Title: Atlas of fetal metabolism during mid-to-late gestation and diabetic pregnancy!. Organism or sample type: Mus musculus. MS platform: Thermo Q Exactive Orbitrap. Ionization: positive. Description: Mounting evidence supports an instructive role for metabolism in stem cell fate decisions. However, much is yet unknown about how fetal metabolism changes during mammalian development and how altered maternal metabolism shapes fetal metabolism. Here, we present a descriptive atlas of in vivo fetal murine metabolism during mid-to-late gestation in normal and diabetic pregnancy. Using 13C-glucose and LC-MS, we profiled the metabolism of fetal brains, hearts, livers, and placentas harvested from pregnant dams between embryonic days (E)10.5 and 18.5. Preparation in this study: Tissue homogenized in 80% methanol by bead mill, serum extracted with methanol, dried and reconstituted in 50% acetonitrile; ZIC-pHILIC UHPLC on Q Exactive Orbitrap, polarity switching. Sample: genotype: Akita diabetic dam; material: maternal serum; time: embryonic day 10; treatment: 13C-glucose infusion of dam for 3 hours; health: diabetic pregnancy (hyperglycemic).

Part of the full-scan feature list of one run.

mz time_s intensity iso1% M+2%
250.0373 592 3.7e4 - -
434.9900 592 3.0e4 - -
180.1590 592 2.6e4 - -
151.0962 592 2.2e4 - -
158.0809 592 2.0e4 - -
527.9553 595 9.6e4 - -
309.0924 595 6.3e4 - -
492.9869 595 4.3e4 - -
273.1472 595 3.7e4 - -
212.0145 595 3.6e4 - -
186.9999 595 3.2e4 - -
549.9375 595 2.7e4 - -
125.0709 595 2.5e4 - -
144.0652 595 2.2e4 - -
526.9972 595 2.1e4 - -
204.0264 595 1.7e4 - -
166.1070 595 1.5e4 - -
589.1463 599 4.5e4 - -
451.0026 599 3.1e4 - -
257.1521 599 2.9e4 - -
154.0440 599 1.9e4 - -
357.9329 599 1.7e4 - -
176.0917 599 1.4e4 - -
228.2316 599 1.3e4 - -
116.1071 599 1.0e4 - -
300.9826 602 4.1e4 - -
315.1570 602 3.9e4 - -
240.9243 602 3.6e4 - -
204.1471 602 2.6e4 - -
181.0895 602 2.1e4 - -
204.0066 602 2.0e4 - -
237.1954 602 2.0e4 - -
142.0860 602 1.6e4 - -
261.0364 602 1.5e4 - -
379.9149 602 1.5e4 - -
192.1670 602 1.4e4 - -
173.0918 602 1.4e4 - -
322.9643 602 1.3e4 - -
148.0601 602 1.2e4 - -
159.0761 602 1.2e4 - -
